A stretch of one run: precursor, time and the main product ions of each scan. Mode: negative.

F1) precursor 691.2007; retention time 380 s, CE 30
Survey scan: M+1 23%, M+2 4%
mass/charge;RelativeIntensity
691.206;100
631.176;2
527.070;2

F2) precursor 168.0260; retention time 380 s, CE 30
mass/charge;RelativeIntensity
100.041;100

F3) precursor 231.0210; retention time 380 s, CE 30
mass/charge;RelativeIntensity
146.044;100
128.035;89
102.053;56
100.934;8
61.987;74

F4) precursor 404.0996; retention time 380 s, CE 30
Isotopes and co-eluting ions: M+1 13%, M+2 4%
mass/charge;RelativeIntensity
61.989;100

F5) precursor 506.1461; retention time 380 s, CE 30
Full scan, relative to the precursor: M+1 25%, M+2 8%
mass/charge;RelativeIntensity
179.052;26
164.038;100
161.051;12

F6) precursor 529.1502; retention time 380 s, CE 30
mass/charge;RelativeIntensity
529.154;100
494.227;1
451.130;3
205.055;6
145.063;2
143.029;2

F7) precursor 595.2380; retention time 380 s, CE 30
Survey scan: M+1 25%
mass/charge;RelativeIntensity
595.245;100
359.022;7

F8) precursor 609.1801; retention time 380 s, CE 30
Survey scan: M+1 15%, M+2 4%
mass/charge;RelativeIntensity
267.071;100

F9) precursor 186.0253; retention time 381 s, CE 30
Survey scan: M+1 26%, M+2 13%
mass/charge;RelativeIntensity
74.024;100

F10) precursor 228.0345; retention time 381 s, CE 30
mass/charge;RelativeIntensity
182.027;22
168.032;21
166.036;85
146.042;20
128.039;93
102.057;100

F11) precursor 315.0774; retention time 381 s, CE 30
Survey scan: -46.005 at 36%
mass/charge;RelativeIntensity
280.036;70
255.227;100
253.072;33
146.044;69
145.108;63
128.037;71
102.053;79
59.013;32

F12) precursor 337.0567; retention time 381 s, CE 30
mass/charge;RelativeIntensity
301.033;21
146.047;100
145.067;43

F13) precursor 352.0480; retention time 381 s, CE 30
mass/charge;RelativeIntensity
267.065;100
237.054;21
105.019;42
61.987;43

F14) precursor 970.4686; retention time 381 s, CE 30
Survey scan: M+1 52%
mass/charge;RelativeIntensity
970.531;6
970.483;100
970.448;28
970.415;6
970.382;6

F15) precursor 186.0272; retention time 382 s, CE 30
mass/charge;RelativeIntensity
143.080;20
140.020;100
111.987;36
99.005;34
86.029;63
82.030;61
74.030;73
44.012;34

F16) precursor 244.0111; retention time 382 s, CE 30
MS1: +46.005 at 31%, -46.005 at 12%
mass/charge;RelativeIntensity
207.993;68
142.970;93
63.999;25
63.991;100
61.988;74

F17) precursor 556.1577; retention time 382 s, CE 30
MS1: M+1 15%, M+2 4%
mass/charge;RelativeIntensity
214.047;100

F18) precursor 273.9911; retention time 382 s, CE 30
mass/charge;RelativeIntensity
168.025;100
141.061;7
88.043;29

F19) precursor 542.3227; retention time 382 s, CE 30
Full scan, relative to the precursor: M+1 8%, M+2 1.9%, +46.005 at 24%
mass/charge;RelativeIntensity
542.323;100
427.318;2
427.297;8
427.280;6
359.052;3
357.958;3
257.185;3
201.097;3
145.066;2
141.017;1
131.047;2
114.014;3

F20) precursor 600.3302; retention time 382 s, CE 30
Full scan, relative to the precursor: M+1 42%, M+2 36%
mass/charge;RelativeIntensity
600.335;100
582.327;2
570.326;5
556.313;15
556.277;3
359.051;4
141.016;2
131.044;2

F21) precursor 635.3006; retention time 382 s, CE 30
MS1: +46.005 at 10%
mass/charge;RelativeIntensity
635.297;100
591.289;10
591.260;7

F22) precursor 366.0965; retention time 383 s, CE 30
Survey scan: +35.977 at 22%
mass/charge;RelativeIntensity
186.074;100
59.014;28

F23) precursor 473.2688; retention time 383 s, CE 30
mass/charge;RelativeIntensity
473.269;100
455.265;23
443.261;45
429.239;9
399.262;9
293.163;6
273.143;5
229.167;6
221.071;7
186.122;4
131.045;88
113.033;14
101.021;7
59.011;3

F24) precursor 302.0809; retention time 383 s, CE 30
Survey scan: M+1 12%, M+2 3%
mass/charge;RelativeIntensity
230.080;13
228.030;13
210.038;74
173.108;33
169.110;33
166.050;44
154.052;100
154.041;68
152.033;47

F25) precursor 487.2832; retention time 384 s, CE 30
mass/charge;RelativeIntensity
457.279;18
443.260;71
257.204;12
221.069;15
179.055;7
145.089;3
145.061;100
130.084;3
128.037;3
127.051;8
59.016;4

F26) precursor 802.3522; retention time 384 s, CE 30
mass/charge;RelativeIntensity
784.334;100
145.062;22

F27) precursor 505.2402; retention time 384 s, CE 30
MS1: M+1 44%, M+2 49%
mass/charge;RelativeIntensity
505.243;100
461.221;64
174.090;4
145.092;10
130.056;4

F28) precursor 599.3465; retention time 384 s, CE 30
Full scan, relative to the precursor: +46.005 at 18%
mass/charge;RelativeIntensity
599.348;100
581.318;2
569.267;4
554.292;2
454.222;9
114.055;2

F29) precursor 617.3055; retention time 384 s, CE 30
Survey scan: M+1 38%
mass/charge;RelativeIntensity
617.306;100
573.338;1
471.195;1
303.150;1

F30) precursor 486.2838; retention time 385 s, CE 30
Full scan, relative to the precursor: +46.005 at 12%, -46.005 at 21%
mass/charge;RelativeIntensity
486.285;100
468.286;16
468.262;26
456.184;10
451.224;39
412.196;6
388.679;8
357.256;7
330.163;6
284.133;5
241.069;5
173.107;7
168.020;5
145.097;7
145.059;8
141.015;5
128.035;10
127.048;5

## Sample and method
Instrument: ABI Sciex 6600 TripleTOF
Sample: method: HILIC, negative mode; run type: pooled QC; sample source: holobiont; material: Holobiont; chromatography: HILIC; ACQUITY UPLC BEH Amide (100 x 2.1mm,1.7um)
Title: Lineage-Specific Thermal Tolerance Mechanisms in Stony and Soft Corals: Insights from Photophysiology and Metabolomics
